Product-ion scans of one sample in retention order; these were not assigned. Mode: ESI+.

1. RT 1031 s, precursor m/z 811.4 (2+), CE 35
strong (>30%): 680.1 736.6
medium (5-30%): 665.8 666.5 681.0 722.6 727.7 737.5 788.1 793.2 1065.5 1164.6 1165.6 1221.5

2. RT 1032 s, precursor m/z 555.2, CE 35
strong (>30%): 372.0
medium (5-30%): 355.1 356.1 370.9 467.5 508.9 519.9 534.7 537.0 538.0 539.3 540.2 543.2 548.2

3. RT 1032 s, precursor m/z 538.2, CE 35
strong (>30%): 462.9 492.1 520.1 521.0
medium (5-30%): 195.1 282.2 283.2 473.4 492.9 494.9 496.6 503.2 505.1 509.2

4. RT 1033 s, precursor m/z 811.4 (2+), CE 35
strong (>30%): 680.0 736.3 737.0 788.1 1164.6
medium (5-30%): 665.9 681.0 722.6 793.7 801.8 1065.5 1066.6 1165.6 1221.5

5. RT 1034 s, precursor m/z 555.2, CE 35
strong (>30%): 370.9 371.9 467.5 508.7 536.8
medium (5-30%): 355.0 356.1 441.1 473.0 513.9 519.7 538.7 539.8 543.2

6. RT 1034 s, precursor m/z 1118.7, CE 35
strong (>30%): 1036.5 1096.3
medium (5-30%): 339.2 649.1 887.9 1046.5

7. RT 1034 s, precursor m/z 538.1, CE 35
strong (>30%): 504.7 520.1
medium (5-30%): 281.2 394.3 424.9 462.4 470.1 472.1 478.5 492.0 496.8 503.7 521.1 523.9

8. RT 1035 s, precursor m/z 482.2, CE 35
strong (>30%): 440.9 464.3 467.0
medium (5-30%): 303.0 436.0 441.9 446.5 447.1 458.5 463.5 465.3 466.3 467.8 468.9

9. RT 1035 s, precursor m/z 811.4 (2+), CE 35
strong (>30%): 680.5 736.6
medium (5-30%): 666.1 679.8 722.6 737.5 788.1 793.2 801.7 1065.5 1164.5 1165.6 1221.6 1222.6

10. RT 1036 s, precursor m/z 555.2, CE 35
strong (>30%): 370.9 371.9
medium (5-30%): 355.2 356.1 457.8 462.7 508.7 509.6 519.7 531.3 536.5 537.3 539.4 540.7

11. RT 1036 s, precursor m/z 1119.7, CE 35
strong (>30%): 750.1 1082.2 1094.3 1105.8
medium (5-30%): 887.9 1004.6 1073.5

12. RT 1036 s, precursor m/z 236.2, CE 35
strong (>30%): 86.1 166.1
medium (5-30%): 87.1 151.1
weak (<5%): 221.2

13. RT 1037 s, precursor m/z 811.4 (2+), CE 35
strong (>30%): 680.1 736.6
medium (5-30%): 666.1 681.0 722.6 737.5 787.9 788.6 793.5 801.8 1065.5 1164.6 1165.5 1221.5

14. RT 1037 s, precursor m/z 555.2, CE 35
strong (>30%): 371.1 372.0 519.9 534.9 536.9 548.5
medium (5-30%): 355.1 508.8 512.0 514.7 528.7 531.5 536.2 538.6

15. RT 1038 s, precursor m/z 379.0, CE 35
strong (>30%): 310.0 311.0

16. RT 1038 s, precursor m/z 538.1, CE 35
strong (>30%): 470.0 491.9 519.3 519.9 520.9
medium (5-30%): 387.4 423.9 446.0 471.5 479.0 496.9 505.0 515.1 521.9

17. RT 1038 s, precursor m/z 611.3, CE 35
strong (>30%): 397.3 398.3 448.2 449.2 578.2
medium (5-30%): 195.1 236.2 366.3 368.4 369.3 399.3 437.1 450.3 579.3

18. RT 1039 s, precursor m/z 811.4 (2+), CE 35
strong (>30%): 680.1 736.6
medium (5-30%): 665.8 681.1 722.7 737.5 787.9 788.6 793.2 994.5 1065.5 1164.6 1165.5 1221.6

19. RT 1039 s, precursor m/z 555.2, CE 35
strong (>30%): 371.1 372.0 537.2
medium (5-30%): 356.1 457.5 458.2 466.6 482.8 508.9 519.8 524.9 536.0 538.4 539.5

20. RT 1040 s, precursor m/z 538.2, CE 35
strong (>30%): 281.0 457.2 491.4 504.2 505.1 519.9 521.0
medium (5-30%): 469.9 492.0 496.9 506.0 507.4 526.4 530.3

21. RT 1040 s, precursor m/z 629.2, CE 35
strong (>30%): 207.2 223.1 355.0 356.0 371.0 372.0 446.0 582.7 593.6 613.8
medium (5-30%): 224.1 267.1 268.1 610.4

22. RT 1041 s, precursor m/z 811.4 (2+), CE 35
strong (>30%): 680.1 736.6
medium (5-30%): 666.2 681.0 722.6 737.5 787.9 788.6 793.1 801.8 1065.4 1164.5 1165.6 1221.5

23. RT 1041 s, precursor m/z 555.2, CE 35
strong (>30%): 371.1 372.1 511.6 519.0 536.0 537.0
medium (5-30%): 508.8 519.8 528.4 538.2 539.2 540.2 542.5 548.2

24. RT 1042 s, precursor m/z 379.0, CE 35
strong (>30%): 310.0 311.0

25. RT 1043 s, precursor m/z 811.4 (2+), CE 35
strong (>30%): 680.1 736.6
medium (5-30%): 666.0 681.0 722.6 737.5 787.9 788.6 793.6 1065.5 1164.5 1165.5 1221.6 1222.6

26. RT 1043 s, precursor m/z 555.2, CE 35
strong (>30%): 371.1 372.0 537.3
medium (5-30%): 195.3 356.1 490.1 512.0 519.8 532.6 536.5 538.2 539.8 543.2 548.7

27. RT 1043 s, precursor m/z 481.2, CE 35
strong (>30%): 439.9
medium (5-30%): 434.9 446.0 457.6 463.3
weak (<5%): 419.3 464.1 465.2 466.1

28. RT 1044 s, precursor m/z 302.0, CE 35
strong (>30%): 260.8
medium (5-30%): 278.7

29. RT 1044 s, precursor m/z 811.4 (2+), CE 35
strong (>30%): 680.1 736.6
medium (5-30%): 665.9 666.7 680.9 722.6 737.4 788.1 793.1 1065.5 1164.6 1165.6 1221.5
weak (<5%): 802.0

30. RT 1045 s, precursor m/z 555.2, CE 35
strong (>30%): 370.9 372.0
medium (5-30%): 356.2 461.5 467.4 468.6 504.9 509.0 519.9 526.3 536.5 537.5 538.9 539.9

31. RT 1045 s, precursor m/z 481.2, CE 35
strong (>30%): 439.9
medium (5-30%): 446.0 457.4 462.9 463.9 466.0
weak (<5%): 422.9

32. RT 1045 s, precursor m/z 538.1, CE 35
strong (>30%): 281.1 446.1 469.9 471.9 520.1 521.0
medium (5-30%): 336.0 408.7 478.5 492.1 501.7 504.9 519.4 538.2

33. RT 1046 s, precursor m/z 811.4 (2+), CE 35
strong (>30%): 680.1 736.6
medium (5-30%): 666.1 681.0 722.6 737.5 788.1 793.2 801.7 1065.5 1164.6 1165.6 1221.6
weak (<5%): 794.1

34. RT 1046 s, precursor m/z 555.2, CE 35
strong (>30%): 371.1 372.0
medium (5-30%): 356.1 499.0 508.6 519.9 536.5 537.2 538.1 539.5 540.4 542.5 543.2 548.5

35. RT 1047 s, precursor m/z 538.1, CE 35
strong (>30%): 491.9 504.8 520.2
medium (5-30%): 281.2 282.4 469.6 470.2 492.9 496.7 502.1 506.5 509.7 519.5 521.6

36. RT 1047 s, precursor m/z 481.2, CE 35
strong (>30%): 439.9
medium (5-30%): 372.0 435.0 457.4 463.2 465.7
weak (<5%): 437.1

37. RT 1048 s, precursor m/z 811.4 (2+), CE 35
strong (>30%): 679.9 680.6 736.3 737.1 788.1
medium (5-30%): 666.1 722.7 793.3 794.1 801.9 1065.5 1164.6 1165.5 1221.6

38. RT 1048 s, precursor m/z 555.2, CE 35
strong (>30%): 370.9 372.0 508.8 537.1
medium (5-30%): 355.2 469.5 499.2 513.7 519.8 522.5 531.7 538.1 540.6 542.7

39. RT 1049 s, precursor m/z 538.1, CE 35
strong (>30%): 491.7 505.0 520.1 521.0
medium (5-30%): 281.1 283.2 439.4 442.1 446.1 471.1 494.7 510.4 528.7 529.4

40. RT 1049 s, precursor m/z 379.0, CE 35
strong (>30%): 310.0 310.9

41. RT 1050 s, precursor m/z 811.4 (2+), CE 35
strong (>30%): 680.5 736.6
medium (5-30%): 666.1 679.8 722.4 723.2 737.4 788.1 793.6 801.7 1065.5 1164.6 1165.6 1221.6

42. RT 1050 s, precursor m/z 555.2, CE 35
strong (>30%): 371.1 372.1 537.2 543.1
medium (5-30%): 355.1 458.0 461.6 508.9 519.4 520.1 523.3 534.1 539.1 548.6

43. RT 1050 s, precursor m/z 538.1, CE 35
strong (>30%): 519.9 520.8
medium (5-30%): 281.1 352.2 464.3 466.1 467.3 492.0 505.0 509.9 514.6 519.2 521.5 522.8

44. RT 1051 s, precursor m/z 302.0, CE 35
strong (>30%): 260.8
medium (5-30%): 278.7

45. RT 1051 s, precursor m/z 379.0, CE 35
strong (>30%): 310.0 311.1

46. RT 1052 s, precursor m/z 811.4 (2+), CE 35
strong (>30%): 680.1 736.6
medium (5-30%): 666.6 681.1 722.4 723.1 737.6 788.1 793.1 1065.5 1164.6 1165.6 1221.5
weak (<5%): 794.2

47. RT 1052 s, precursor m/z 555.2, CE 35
strong (>30%): 356.1 370.9 372.0
medium (5-30%): 457.8 508.9 510.8 511.9 519.5 525.7 536.5 537.3 539.1 539.9 543.0

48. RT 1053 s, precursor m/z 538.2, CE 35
strong (>30%): 470.0 492.1 505.1 520.0 521.0 522.9
medium (5-30%): 195.0 281.2 405.1 446.2 453.2 524.0 526.3 528.5

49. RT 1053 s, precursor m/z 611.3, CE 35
strong (>30%): 397.3 398.3 448.2 449.2 578.3
medium (5-30%): 195.1 196.2 366.3 369.2 399.2 436.2 437.2 450.2 579.3

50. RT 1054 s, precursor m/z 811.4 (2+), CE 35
strong (>30%): 736.6
medium (5-30%): 665.8 666.5 679.8 680.6 722.7 737.5 788.0 788.7 793.3 1065.6 1164.5 1165.5 1221.5

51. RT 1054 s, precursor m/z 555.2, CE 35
strong (>30%): 371.0 372.0
medium (5-30%): 427.6 473.6 508.6 509.2 510.8 519.9 528.1 533.9 536.8 540.1 542.9 548.4

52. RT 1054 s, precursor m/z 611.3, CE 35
strong (>30%): 397.2 398.2 448.2 449.2 578.2
medium (5-30%): 195.1 365.2 366.2 369.2 399.2 436.3 437.2 450.3 579.2

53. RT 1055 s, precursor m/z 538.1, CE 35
strong (>30%): 491.9 520.5 522.8
medium (5-30%): 283.2 425.7 440.1 446.1 469.9 472.1 502.0 519.6 521.5 524.0 530.0

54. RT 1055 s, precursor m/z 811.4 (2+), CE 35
strong (>30%): 680.1 736.6
medium (5-30%): 666.1 681.0 722.7 737.5 788.2 793.3 801.8 1065.5 1164.6 1165.6 1221.5 1222.5

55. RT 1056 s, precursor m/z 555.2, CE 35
strong (>30%): 370.9 372.0 542.7
medium (5-30%): 356.1 499.5 509.1 510.0 512.1 520.0 525.3 534.6 536.6 537.2 548.7

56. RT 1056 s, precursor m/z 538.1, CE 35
strong (>30%): 462.4 491.9 493.9 504.9 519.9 521.1 526.9
medium (5-30%): 281.3 283.0 393.7 445.9 469.9 522.0 526.3

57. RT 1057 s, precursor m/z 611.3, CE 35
strong (>30%): 397.3 398.2 448.2 449.2 578.2
medium (5-30%): 195.1 236.1 366.4 369.2 399.3 436.2 437.2 450.2 579.4

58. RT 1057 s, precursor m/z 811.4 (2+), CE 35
strong (>30%): 680.1 736.6
medium (5-30%): 666.1 681.1 722.4 737.5 787.8 788.6 793.3 794.0 801.7 1065.5 1164.7 1165.6

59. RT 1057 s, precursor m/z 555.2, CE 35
strong (>30%): 371.0 371.9 548.4
medium (5-30%): 356.1 467.2 499.3 508.9 520.0 530.7 537.0 537.9 540.7 542.7 549.0

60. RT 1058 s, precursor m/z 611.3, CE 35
strong (>30%): 397.2 398.2 448.2 449.2 578.3
medium (5-30%): 195.1 366.2 368.1 369.2 399.3 436.2 437.2 450.2 579.3

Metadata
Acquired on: LTQ-FT (Thermo Fisher Scientific)
Sample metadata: blank or medium control
Title: Comaparaive metabolite analysis of three Allium species
